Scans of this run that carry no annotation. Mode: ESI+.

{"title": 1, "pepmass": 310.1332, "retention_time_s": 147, "mz": [81.000, 84.013, 84.049, 96.016, 97.994, 98.030, 99.014, 116.045, 120.053, 127.009, 128.009, 129.076, 132.054, 137.995, 162.033, 164.023, 164.047, 185.077, 186.086, 192.047, 195.091, 206.027, 211.126, 249.034, 264.072, 294.160, 308.150, 310.129], "intensity": [15, 100, 21, 19, 22, 23, 40, 16, 26, 19, 74, 20, 25, 22, 24, 15, 25, 29, 20, 28, 16, 29, 45, 19, 41, 18, 55, 15]}

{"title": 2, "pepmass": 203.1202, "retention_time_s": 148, "mz": [71.016, 84.013, 84.997, 85.017, 88.045, 91.025, 98.031, 99.015, 100.018, 107.058, 117.027, 121.074], "intensity": [6, 85, 9, 4, 11, 4, 30, 100, 5, 5, 10, 3]}

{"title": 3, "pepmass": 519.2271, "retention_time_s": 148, "mz": [84.014, 100.011, 110.069, 128.009, 136.051, 136.088, 138.066, 142.026, 146.021, 156.079, 160.038, 164.085, 174.091, 178.051, 182.098, 184.113, 185.115, 200.109, 201.111, 215.120, 219.080, 233.134, 326.149, 327.152, 359.174, 360.170, 392.194, 519.227], "intensity": [13, 10, 22, 100, 7, 28, 22, 93, 6, 15, 39, 12, 35, 7, 15, 34, 8, 67, 10, 6, 23, 10, 32, 9, 24, 10, 7, 19]}

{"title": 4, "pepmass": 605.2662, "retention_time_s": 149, "mz": [128.008, 138.066, 156.079, 162.033, 163.037, 164.048, 174.034, 174.091, 192.046, 193.049, 195.058, 200.109, 206.026, 207.059, 210.058, 215.121, 225.070, 228.070, 233.133, 236.039, 257.078, 360.167, 468.192, 521.220, 522.223, 533.222, 551.232, 552.235], "intensity": [12, 5, 9, 47, 5, 5, 6, 20, 100, 12, 9, 12, 6, 12, 9, 8, 5, 5, 7, 30, 5, 19, 9, 19, 5, 7, 23, 7]}

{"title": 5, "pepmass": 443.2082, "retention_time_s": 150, "mz": [83.054, 84.013, 93.040, 95.056, 109.073, 110.068, 119.059, 127.006, 128.008, 129.010, 136.087, 138.066, 139.070, 154.099, 156.079, 157.082, 164.085, 174.091, 175.094, 179.098, 182.097, 185.078, 200.109, 206.099, 215.121, 233.133, 358.187, 360.166], "intensity": [11, 23, 8, 6, 5, 52, 5, 8, 73, 6, 14, 54, 6, 11, 55, 7, 8, 100, 8, 5, 17, 9, 19, 5, 19, 8, 7, 25]}

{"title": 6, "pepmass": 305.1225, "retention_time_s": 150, "mz": [81.997, 84.013, 86.028, 96.015, 97.994, 99.014, 100.010, 109.996, 110.043, 114.026, 124.013, 127.008, 128.008, 129.011, 130.039, 132.056, 142.026, 143.008, 144.057, 146.036, 159.069, 160.039, 160.070, 162.032, 170.038, 188.050, 206.025, 303.169], "intensity": [20, 21, 4, 3, 10, 7, 27, 18, 4, 10, 5, 4, 100, 5, 6, 12, 19, 4, 12, 9, 37, 11, 5, 6, 11, 18, 3, 3]}

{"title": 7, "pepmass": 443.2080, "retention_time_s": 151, "mz": [83.054, 84.013, 91.024, 93.040, 95.055, 109.073, 109.996, 110.068, 111.052, 111.072, 119.058, 128.008, 129.011, 136.087, 138.067, 139.069, 154.100, 156.079, 157.082, 164.085, 174.091, 175.094, 179.098, 182.096, 200.109, 215.121, 233.133, 360.167], "intensity": [16, 22, 7, 9, 6, 8, 6, 68, 7, 5, 7, 89, 6, 14, 60, 7, 10, 63, 6, 9, 100, 10, 5, 18, 18, 19, 12, 26]}

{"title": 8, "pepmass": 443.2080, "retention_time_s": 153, "mz": [83.054, 84.013, 93.040, 95.055, 109.073, 109.996, 110.069, 111.053, 111.071, 128.008, 136.087, 138.067, 139.070, 154.099, 156.079, 164.085, 174.091, 175.095, 179.097, 182.097, 200.109, 206.099, 215.121, 224.111, 233.133, 340.177, 358.188, 360.166], "intensity": [9, 21, 6, 7, 5, 6, 52, 7, 6, 63, 15, 50, 5, 9, 58, 10, 100, 9, 9, 20, 19, 14, 22, 12, 12, 10, 27, 22]}

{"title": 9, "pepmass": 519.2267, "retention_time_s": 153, "mz": [84.013, 100.010, 109.073, 110.069, 119.058, 128.008, 136.087, 138.067, 142.026, 146.021, 156.079, 160.038, 164.085, 174.091, 178.050, 182.097, 184.113, 200.109, 201.111, 219.080, 233.132, 326.149, 327.150, 359.172, 360.171, 369.122, 392.197, 519.226], "intensity": [10, 11, 8, 18, 9, 100, 29, 18, 85, 8, 18, 41, 13, 35, 7, 16, 42, 67, 8, 20, 9, 31, 8, 27, 14, 9, 7, 18]}

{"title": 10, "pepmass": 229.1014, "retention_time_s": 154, "mz": [81.998, 84.013, 91.024, 93.039, 95.055, 96.015, 97.994, 98.031, 99.014, 99.991, 100.010, 109.996, 111.975, 115.023, 119.058, 120.052, 121.037, 127.006, 128.008, 128.081, 129.010, 136.087, 138.067, 142.025, 164.084, 167.022, 169.028, 186.084], "intensity": [19, 72, 6, 5, 11, 6, 18, 13, 24, 5, 12, 31, 13, 9, 7, 7, 6, 18, 100, 14, 8, 6, 7, 9, 7, 10, 17, 5]}

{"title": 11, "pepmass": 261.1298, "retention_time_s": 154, "mz": [81.996, 83.041, 84.013, 84.997, 98.031, 99.015, 100.017, 102.026, 109.996, 116.043, 117.027, 128.008, 134.056, 201.093], "intensity": [4, 3, 100, 36, 25, 100, 8, 6, 6, 14, 26, 18, 11, 4]}

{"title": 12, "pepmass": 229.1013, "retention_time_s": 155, "mz": [81.996, 83.005, 84.013, 91.023, 93.038, 95.056, 97.994, 98.031, 99.014, 100.011, 109.002, 109.996, 110.068, 115.024, 116.044, 117.026, 119.058, 120.055, 127.007, 128.008, 128.080, 136.087, 138.066, 138.103, 142.026, 149.074, 154.099, 169.028], "intensity": [21, 7, 98, 8, 5, 8, 22, 16, 49, 11, 5, 41, 7, 10, 10, 6, 6, 5, 12, 100, 8, 5, 5, 5, 7, 5, 5, 20]}

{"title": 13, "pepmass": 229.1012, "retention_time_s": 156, "mz": [81.997, 82.033, 83.006, 84.013, 93.041, 95.056, 96.051, 97.994, 98.031, 99.015, 100.011, 109.996, 110.032, 110.069, 112.084, 115.023, 116.043, 117.029, 127.007, 128.008, 128.081, 129.011, 136.088, 138.104, 142.061, 154.099, 159.054, 169.029], "intensity": [16, 5, 6, 80, 8, 8, 5, 11, 21, 63, 9, 38, 5, 10, 4, 10, 14, 7, 8, 100, 10, 6, 6, 6, 4, 6, 6, 6]}

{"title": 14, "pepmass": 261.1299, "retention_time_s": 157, "mz": [71.016, 84.013, 84.997, 86.001, 98.030, 99.015, 100.014, 102.027, 109.996, 116.043, 117.028, 128.009, 134.057, 144.078, 201.093], "intensity": [3, 100, 49, 4, 24, 88, 5, 6, 5, 12, 19, 8, 5, 4, 5]}

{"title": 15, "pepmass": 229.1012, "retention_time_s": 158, "mz": [81.997, 82.034, 83.004, 84.013, 85.014, 91.024, 94.036, 95.056, 97.994, 98.030, 99.014, 100.011, 107.058, 108.040, 109.995, 110.069, 115.022, 116.043, 117.028, 127.007, 128.008, 128.080, 129.010, 134.072, 143.057, 152.083, 154.098, 187.085], "intensity": [16, 8, 11, 90, 6, 6, 9, 14, 16, 34, 75, 12, 8, 10, 23, 14, 15, 16, 11, 33, 100, 13, 9, 7, 6, 7, 8, 6]}

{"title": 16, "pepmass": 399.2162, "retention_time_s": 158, "mz": [83.054, 84.013, 91.024, 93.039, 95.055, 109.073, 110.068, 111.052, 119.059, 120.056, 136.088, 138.066, 139.070, 150.031, 154.099, 156.079, 157.082, 164.085, 174.091, 175.094, 179.061, 182.097, 185.077, 200.109, 215.121, 233.133, 316.175, 399.215], "intensity": [10, 57, 4, 8, 7, 6, 44, 5, 5, 4, 14, 48, 5, 7, 10, 59, 5, 9, 100, 10, 4, 17, 4, 19, 18, 19, 25, 6]}

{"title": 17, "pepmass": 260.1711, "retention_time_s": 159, "mz": [84.013, 84.050, 84.997, 86.001, 94.036, 97.995, 99.015, 100.009, 105.042, 117.027, 120.054, 124.974, 128.007, 142.028, 144.079, 201.093, 213.048, 260.171], "intensity": [14, 4, 100, 4, 4, 4, 9, 4, 3, 3, 3, 6, 4, 3, 8, 18, 4, 21]}

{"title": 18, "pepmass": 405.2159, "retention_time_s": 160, "mz": [84.013, 96.014, 96.999, 109.001, 110.042, 115.085, 120.054, 126.029, 127.024, 142.099, 160.111, 162.033, 164.049, 165.052, 168.046, 180.045, 181.047, 185.076, 192.046, 193.048, 210.058, 211.060, 228.069, 241.067, 259.078, 261.094, 321.169, 387.205], "intensity": [46, 23, 36, 7, 8, 29, 7, 11, 12, 12, 14, 52, 50, 8, 7, 55, 7, 15, 100, 15, 68, 7, 30, 8, 7, 13, 12, 7]}

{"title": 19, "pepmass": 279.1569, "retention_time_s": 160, "mz": [69.037, 84.013, 84.997, 86.065, 87.070, 94.034, 95.056, 98.031, 99.015, 110.069, 120.054, 121.056, 122.034, 128.008, 130.024, 131.026, 136.087, 149.045, 150.032, 166.065, 170.061, 180.055, 183.056, 184.112, 195.056, 196.041, 229.065, 279.157], "intensity": [8, 66, 5, 100, 8, 5, 6, 9, 27, 4, 69, 5, 25, 5, 8, 4, 6, 7, 13, 13, 6, 6, 12, 4, 9, 42, 5, 4]}

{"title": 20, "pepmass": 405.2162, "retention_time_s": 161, "mz": [84.013, 96.015, 96.998, 97.994, 99.015, 110.042, 115.084, 120.052, 126.029, 127.007, 127.022, 128.045, 142.098, 150.032, 160.110, 162.033, 164.049, 165.048, 180.044, 181.048, 185.078, 186.085, 192.046, 193.048, 210.058, 228.071, 261.091, 321.170], "intensity": [58, 26, 26, 10, 16, 12, 26, 12, 12, 13, 13, 12, 16, 13, 15, 78, 41, 9, 62, 11, 24, 13, 100, 10, 62, 28, 10, 15]}

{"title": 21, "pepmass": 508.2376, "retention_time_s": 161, "mz": [151.027, 185.078, 194.037, 225.093, 226.066, 263.123, 265.138, 266.142, 382.190, 383.193, 384.195, 508.237], "intensity": [9, 3, 3, 6, 21, 3, 39, 6, 100, 21, 3, 88]}

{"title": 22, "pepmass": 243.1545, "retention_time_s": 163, "mz": [84.013, 97.072, 97.995, 100.046, 115.024, 115.084, 116.087, 127.025, 128.044, 160.110], "intensity": [68, 36, 62, 4, 4, 100, 3, 37, 4, 8]}

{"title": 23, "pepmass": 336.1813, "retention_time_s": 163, "mz": [110.056, 135.067, 137.046, 139.062, 152.071, 163.065, 164.067, 179.061, 181.076, 318.170, 319.173, 336.181], "intensity": [8, 5, 3, 3, 2, 41, 4, 3, 3, 65, 11, 100]}

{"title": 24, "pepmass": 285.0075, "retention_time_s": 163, "mz": [65.005, 84.013, 92.019, 93.023, 96.014, 108.016, 109.019, 110.032, 129.991, 131.988, 155.988, 156.991, 243.074], "intensity": [4, 4, 76, 3, 4, 100, 6, 9, 12, 4, 85, 5, 4]}

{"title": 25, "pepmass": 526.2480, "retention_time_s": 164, "mz": [84.013, 98.031, 99.015, 102.026, 109.073, 116.043, 117.028, 119.058, 127.024, 134.057, 136.087, 164.085, 179.025, 180.028, 182.097, 184.113, 200.109, 201.113, 212.048, 265.140, 282.157, 283.156, 297.168, 315.180, 316.183, 326.146, 375.160, 526.247], "intensity": [13, 29, 12, 3, 3, 11, 6, 3, 6, 7, 11, 6, 56, 5, 9, 11, 40, 5, 12, 5, 11, 3, 7, 100, 19, 15, 7, 46]}

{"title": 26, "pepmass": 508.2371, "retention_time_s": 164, "mz": [151.027, 183.056, 185.076, 225.093, 226.066, 262.150, 382.190, 383.193, 384.196, 508.237], "intensity": [8, 4, 5, 13, 22, 4, 100, 23, 4, 84]}

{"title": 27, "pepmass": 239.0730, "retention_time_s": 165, "mz": [79.022, 84.013, 91.023, 93.041, 94.043, 95.030, 97.994, 98.030, 99.015, 100.048, 105.041, 109.074, 115.025, 120.055, 127.024, 128.005, 128.043, 133.078, 149.014, 152.039, 153.043, 153.115, 166.980, 168.051, 185.077, 223.128, 231.072, 239.074], "intensity": [10, 16, 12, 15, 7, 8, 97, 7, 19, 8, 7, 9, 13, 7, 51, 8, 13, 7, 8, 8, 12, 15, 7, 7, 10, 11, 9, 100]}

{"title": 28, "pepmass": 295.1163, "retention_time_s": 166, "mz": [84.013, 84.998, 85.016, 91.024, 92.026, 98.030, 99.015, 100.015, 102.026, 106.037, 116.022, 116.044, 117.029, 118.038, 120.053, 127.006, 128.008, 130.040, 134.034, 134.056, 144.020, 162.033, 163.041, 185.076], "intensity": [89, 4, 5, 56, 6, 19, 100, 6, 9, 4, 7, 14, 50, 26, 4, 5, 6, 3, 5, 10, 7, 6, 28, 5]}

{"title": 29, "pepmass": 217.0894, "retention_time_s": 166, "mz": [83.018, 84.018, 91.024, 93.040, 95.056, 99.014, 101.031, 105.041, 109.075, 111.016, 112.021, 113.032, 119.059, 121.075, 127.050, 129.029, 137.035, 137.071, 147.057, 155.047, 156.050, 173.059, 217.089], "intensity": [41, 4, 10, 4, 4, 9, 21, 4, 3, 66, 3, 18, 6, 3, 19, 4, 7, 6, 3, 100, 3, 43, 8]}

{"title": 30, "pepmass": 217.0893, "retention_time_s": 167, "mz": [83.018, 99.015, 101.031, 111.016, 112.020, 113.032, 127.050, 129.029, 137.035, 155.047, 156.050, 173.060, 174.063, 217.089], "intensity": [45, 9, 23, 79, 3, 23, 15, 3, 4, 100, 4, 42, 3, 9]}

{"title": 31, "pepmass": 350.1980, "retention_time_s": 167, "mz": [109.048, 110.056, 123.065, 124.073, 135.067, 149.084, 151.063, 152.070, 153.079, 165.080, 166.088, 177.082, 178.085, 193.078, 195.094, 308.186, 332.187, 333.190, 350.198], "intensity": [2, 2, 3, 7, 2, 3, 2, 1, 2, 1, 1, 21, 2, 2, 2, 1, 28, 5, 100]}

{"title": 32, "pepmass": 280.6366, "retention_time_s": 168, "mz": [84.013, 91.025, 92.018, 95.057, 97.994, 98.031, 99.015, 100.013, 104.023, 108.016, 109.074, 109.996, 114.028, 116.045, 117.028, 120.054, 122.034, 124.015, 127.007, 128.008, 136.086, 142.025, 146.020, 155.987, 184.114, 185.076, 239.073, 246.091], "intensity": [100, 9, 8, 10, 12, 30, 93, 9, 7, 11, 7, 11, 6, 13, 9, 63, 51, 9, 9, 45, 11, 22, 6, 11, 7, 12, 7, 12]}

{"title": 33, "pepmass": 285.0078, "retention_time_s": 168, "mz": [65.005, 92.019, 93.023, 108.016, 109.020, 110.032, 129.991, 155.988, 156.992], "intensity": [3, 68, 4, 100, 5, 5, 12, 83, 6]}

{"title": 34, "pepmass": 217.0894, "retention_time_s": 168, "mz": [83.018, 84.014, 88.993, 99.015, 101.031, 111.016, 112.021, 113.032, 127.049, 129.029, 137.034, 155.047, 156.052, 173.060, 217.088], "intensity": [44, 5, 3, 9, 19, 65, 3, 19, 18, 4, 5, 100, 7, 35, 6]}

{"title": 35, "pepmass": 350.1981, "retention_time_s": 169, "mz": [109.047, 123.065, 124.073, 135.066, 149.084, 151.064, 153.079, 166.088, 177.081, 178.084, 193.077, 195.094, 332.187, 333.190, 350.198], "intensity": [2, 3, 7, 2, 3, 2, 2, 2, 25, 3, 2, 3, 41, 7, 100]}

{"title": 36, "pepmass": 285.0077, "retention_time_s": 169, "mz": [65.005, 92.019, 93.022, 108.016, 109.019, 110.033, 129.991, 131.988, 155.988, 156.992], "intensity": [4, 77, 3, 100, 5, 6, 10, 3, 87, 4]}

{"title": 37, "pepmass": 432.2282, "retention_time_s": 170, "mz": [84.013, 95.056, 98.031, 99.015, 109.073, 110.068, 116.044, 117.028, 118.023, 119.059, 134.056, 136.087, 138.067, 149.073, 154.063, 156.079, 164.085, 182.097, 184.113, 200.109, 201.112, 240.107, 282.157, 283.159, 297.169, 315.180, 316.183, 432.228], "intensity": [27, 6, 43, 33, 7, 19, 21, 11, 5, 7, 8, 24, 9, 9, 5, 5, 10, 14, 13, 48, 6, 22, 22, 6, 8, 100, 19, 24]}

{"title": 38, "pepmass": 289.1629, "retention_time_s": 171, "mz": [71.015, 83.054, 84.013, 84.997, 85.016, 92.019, 93.039, 97.061, 98.031, 99.015, 100.018, 102.026, 108.016, 110.033, 110.068, 114.028, 116.043, 117.028, 120.055, 128.010, 138.066, 140.084, 155.988, 156.080, 174.091], "intensity": [4, 4, 100, 4, 3, 6, 4, 3, 54, 85, 5, 4, 8, 3, 15, 3, 9, 19, 4, 4, 6, 3, 5, 4, 3]}

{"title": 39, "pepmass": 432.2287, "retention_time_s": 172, "mz": [84.013, 84.997, 98.030, 99.015, 109.073, 110.069, 116.044, 117.028, 134.056, 136.087, 138.067, 149.072, 156.079, 157.076, 164.085, 174.091, 175.087, 182.096, 184.113, 200.109, 201.112, 217.137, 240.107, 282.157, 297.169, 315.180, 316.183, 432.228], "intensity": [51, 6, 64, 49, 8, 20, 27, 14, 10, 28, 9, 9, 9, 6, 13, 7, 29, 14, 14, 49, 7, 6, 19, 19, 6, 100, 21, 23]}

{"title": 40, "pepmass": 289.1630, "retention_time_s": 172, "mz": [84.012, 91.024, 92.019, 95.020, 97.994, 98.031, 99.014, 102.028, 103.025, 108.017, 108.052, 110.070, 111.056, 116.037, 117.027, 120.054, 121.059, 125.999, 127.007, 128.010, 130.040, 137.080, 146.034, 151.065, 155.988, 170.055, 185.078, 212.109], "intensity": [100, 33, 17, 11, 12, 20, 58, 10, 15, 24, 12, 12, 10, 19, 15, 75, 9, 12, 16, 15, 10, 17, 10, 9, 13, 13, 12, 10]}

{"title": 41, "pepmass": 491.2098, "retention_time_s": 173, "mz": [86.065, 98.032, 99.015, 120.054, 136.051, 138.067, 185.079, 186.085, 227.088, 237.081, 240.144, 242.112, 273.109, 280.099, 286.106, 287.111, 298.107, 299.113, 300.123, 301.125, 314.140, 332.128, 340.121, 358.129, 359.137, 360.145, 361.149, 378.181], "intensity": [20, 19, 19, 26, 19, 15, 20, 24, 30, 14, 17, 21, 18, 15, 81, 21, 100, 50, 56, 23, 38, 19, 18, 92, 86, 76, 18, 16]}

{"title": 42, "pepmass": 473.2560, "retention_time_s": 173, "mz": [84.013, 86.066, 95.055, 98.031, 99.015, 102.026, 109.072, 110.069, 116.044, 117.028, 119.059, 120.054, 126.029, 134.056, 136.087, 138.067, 149.073, 156.079, 174.092, 182.096, 184.113, 185.079, 200.109, 282.156, 315.180, 316.184, 471.182, 473.255], "intensity": [76, 11, 11, 62, 43, 15, 16, 19, 29, 17, 13, 19, 40, 14, 29, 19, 14, 14, 17, 23, 28, 13, 68, 29, 100, 20, 16, 38]}

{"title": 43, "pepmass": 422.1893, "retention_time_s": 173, "mz": [84.013, 86.066, 88.008, 98.032, 99.016, 119.984, 120.054, 120.989, 124.086, 126.101, 127.008, 128.008, 129.077, 142.026, 142.098, 143.099, 158.005, 158.076, 159.081, 174.074, 185.078, 186.085, 208.079, 230.103, 239.074, 263.127, 361.140, 422.186], "intensity": [16, 10, 8, 7, 9, 100, 10, 8, 7, 30, 7, 12, 8, 15, 90, 10, 14, 30, 6, 22, 18, 9, 6, 8, 9, 6, 6, 15]}

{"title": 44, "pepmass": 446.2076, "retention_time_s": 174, "mz": [84.013, 86.065, 91.023, 93.039, 95.056, 98.030, 99.014, 108.053, 109.074, 110.069, 116.044, 117.028, 119.058, 120.055, 128.009, 134.056, 136.087, 138.067, 164.084, 165.091, 182.097, 184.112, 185.077, 200.109, 201.112, 272.099, 315.180, 446.206], "intensity": [63, 21, 15, 17, 19, 60, 47, 15, 25, 28, 44, 20, 27, 20, 24, 16, 60, 27, 40, 14, 39, 43, 15, 100, 15, 32, 68, 47]}

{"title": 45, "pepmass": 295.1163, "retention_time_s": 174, "mz": [81.996, 84.013, 91.024, 92.027, 96.014, 97.994, 98.030, 99.014, 100.010, 103.025, 109.996, 114.028, 118.038, 119.046, 120.054, 124.012, 128.008, 129.012, 136.051, 137.053, 142.025, 160.039], "intensity": [14, 9, 69, 4, 4, 9, 4, 4, 22, 3, 14, 7, 12, 37, 26, 13, 100, 4, 73, 5, 39, 5]}

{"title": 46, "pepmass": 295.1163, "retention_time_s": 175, "mz": [81.997, 84.013, 91.024, 92.028, 96.015, 97.995, 98.031, 99.015, 100.010, 103.027, 109.995, 114.027, 118.039, 119.046, 120.054, 124.013, 128.008, 129.011, 130.025, 130.038, 136.051, 137.053, 142.025, 152.058, 160.039, 179.052, 180.057, 185.076], "intensity": [25, 14, 95, 7, 5, 10, 8, 10, 30, 5, 16, 13, 18, 36, 37, 15, 100, 5, 4, 5, 89, 7, 55, 12, 9, 4, 18, 5]}

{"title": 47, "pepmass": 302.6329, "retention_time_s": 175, "mz": [84.013, 84.998, 91.024, 95.056, 97.994, 98.032, 99.014, 100.010, 102.027, 108.053, 109.073, 109.995, 114.028, 114.052, 116.043, 119.058, 128.009, 136.087, 142.025, 143.059, 144.057, 164.084, 166.100, 182.097, 184.112, 187.088, 200.107, 246.093], "intensity": [95, 14, 19, 19, 33, 12, 46, 22, 16, 12, 21, 29, 12, 13, 19, 17, 100, 26, 24, 13, 31, 17, 18, 14, 48, 17, 17, 49]}

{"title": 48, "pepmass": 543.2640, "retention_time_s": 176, "mz": [84.014, 98.030, 99.015, 116.043, 119.985, 126.101, 136.088, 142.099, 156.061, 158.077, 166.028, 170.059, 174.091, 178.029, 184.114, 185.077, 191.061, 196.041, 200.110, 206.098, 210.058, 242.088, 247.128, 260.098, 315.179, 540.254, 541.260, 543.263], "intensity": [47, 30, 33, 32, 41, 35, 33, 32, 40, 29, 94, 31, 40, 41, 65, 30, 77, 81, 79, 44, 29, 43, 32, 42, 100, 40, 30, 55]}

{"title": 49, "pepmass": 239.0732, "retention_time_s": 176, "mz": [71.016, 77.006, 83.006, 84.013, 91.024, 95.022, 98.030, 99.015, 100.018, 102.025, 104.021, 105.019, 107.055, 116.042, 117.027, 122.034, 123.038, 127.007, 131.061, 133.076, 219.141, 239.072], "intensity": [7, 20, 3, 70, 5, 6, 40, 100, 6, 4, 16, 12, 3, 8, 10, 78, 3, 5, 4, 3, 4, 8]}

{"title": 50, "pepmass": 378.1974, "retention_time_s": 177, "mz": [73.973, 84.013, 88.009, 98.030, 99.015, 102.009, 116.044, 119.985, 120.054, 121.983, 124.085, 126.101, 142.098, 156.061, 158.003, 158.077, 159.081, 166.064, 174.073, 185.078, 230.103, 257.172, 263.125, 279.096, 378.198], "intensity": [7, 10, 8, 19, 14, 6, 4, 100, 5, 5, 7, 35, 27, 3, 12, 46, 7, 4, 8, 3, 10, 4, 8, 3, 6]}

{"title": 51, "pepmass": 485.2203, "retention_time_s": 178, "mz": [84.013, 110.070, 111.089, 112.012, 114.028, 143.065, 149.048, 156.079, 161.077, 162.080, 170.024, 174.092, 177.045, 179.061, 184.113, 193.043, 200.109, 209.074, 215.093, 221.038, 229.064, 232.119, 233.104, 234.109, 250.132, 253.067, 254.069, 485.219], "intensity": [13, 6, 14, 8, 6, 8, 6, 6, 100, 9, 6, 10, 8, 10, 6, 7, 6, 11, 16, 24, 6, 20, 59, 8, 40, 76, 11, 23]}

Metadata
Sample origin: Amanita gemmata
Acquired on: impact HD
Run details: extract: methanol; material: mushroom fruiting body tissue; setting: wild collected, mushroom festival, rural
Study: Mount Pisgah Mushrooms 2019 Samples
Keywords: Mushrooms, Mount Pisgah
Repository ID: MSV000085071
